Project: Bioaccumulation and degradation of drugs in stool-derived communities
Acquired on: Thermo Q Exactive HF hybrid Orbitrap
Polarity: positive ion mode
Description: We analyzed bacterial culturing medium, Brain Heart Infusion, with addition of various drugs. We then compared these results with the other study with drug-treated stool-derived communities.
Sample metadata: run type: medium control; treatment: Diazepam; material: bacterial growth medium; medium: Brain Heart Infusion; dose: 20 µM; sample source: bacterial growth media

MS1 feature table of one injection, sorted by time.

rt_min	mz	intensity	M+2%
0.36	107.518	5.0e5	-
0.36	341.924	4.9e5	-
0.36	228.007	4.0e5	-
0.36	680.480	1.1e6	-
0.36	536.166	9.4e5	-
0.36	112.018	8.9e5	-
0.36	164.136	7.8e5	-
0.36	663.454	6.0e5	-
0.36	475.311	5.8e5	-
0.36	209.946	4.2e5	-
0.36	327.008	3.9e5	-
0.37	403.233	2.2e6	-
0.37	488.194	1.5e6	-
0.37	448.291	1.2e6	-
0.37	61.040	9.4e5	-
0.37	279.159	8.6e5	-
0.37	201.991	7.2e5	-
0.37	654.331	3.6e5	-
0.38	614.464	3.1e6	-
0.38	605.392	2.2e6	-
0.38	166.098	1.6e6	-
0.38	219.196	9.3e5	-
0.38	490.192	9.2e5	-
0.38	236.222	8.0e5	-
0.38	402.285	7.4e5	-
0.38	325.201	5.9e5	-
0.38	202.123	5.1e5	-
0.38	196.048	3.7e5	-
0.38	230.140	3.5e5	-
0.38	205.144	4.9e6	-
0.38	477.365	1.6e6	-
0.38	207.138	1.3e6	-
0.38	135.081	7.2e5	-
0.38	602.428	7.1e5	-
0.38	158.154	6.1e5	-
0.38	183.029	4.0e5	-
0.39	177.112	4.0e6	-
0.39	239.128	1.8e6	-
0.39	213.138	1.7e6	-
0.39	163.075	1.2e6	-
0.39	226.012	1.0e6	-
0.40	71.520	4.7e6	-
0.40	559.165	3.2e6	-
0.40	130.050	2.4e6	-
0.40	287.051	2.2e6	-
0.40	248.148	2.2e6	-
0.40	500.267	1.6e6	-
0.40	424.363	1.2e6	-
0.40	217.107	1.0e6	-
0.40	64.016	5.8e5	-
0.40	71.520	5.0e6	-
0.40	331.285	4.8e6	-
0.40	211.087	4.1e6	-
0.40	71.521	3.8e6	-
0.40	283.736	3.1e6	-
0.40	286.431	3.1e6	-
0.40	359.316	3.0e6	-
0.40	600.192	2.8e6	-
0.40	633.070	2.6e6	-
0.40	172.956	2.3e6	-
0.40	388.027	2.0e6	-
0.40	287.160	1.9e6	-
0.40	426.230	1.8e6	-
0.40	135.092	1.7e6	-
0.40	472.236	1.5e6	-
0.40	369.246	1.5e6	-
0.40	72.019	1.5e6	-
0.40	390.025	1.3e6	-
0.40	72.020	1.3e6	-
0.40	71.518	1.1e6	-
0.40	313.274	1.0e6	-
0.40	285.718	9.4e5	-
0.40	175.119	8.6e5	-
0.40	165.071	6.5e5	-
0.40	109.101	4.7e5	-
0.41	390.321	4.4e6	-
0.41	572.161	3.8e6	-
0.41	531.134	3.4e6	-
0.41	241.053	2.9e6	-
0.41	234.132	2.1e6	-
0.41	250.110	1.7e6	-
0.41	348.311	1.5e6	-
0.41	355.284	1.4e6	-
0.41	287.047	1.3e6	-
0.41	120.066	7.5e5	-
0.41	151.123	5.6e5	-
0.41	362.290	4.1e6	-
0.41	199.113	3.8e6	-
0.41	327.253	2.7e6	-
0.41	345.263	1.4e6	-
0.41	193.089	9.9e5	-
0.41	150.058	5.4e5	-
0.42	73.065	2.7e6	-
0.42	119.086	2.4e6	-
0.42	151.075	2.4e6	-
0.42	110.522	2.3e6	-
0.42	117.091	1.2e6	-
0.42	229.133	1.0e6	-
0.42	164.107	9.0e5	-
0.42	215.118	6.5e5	-
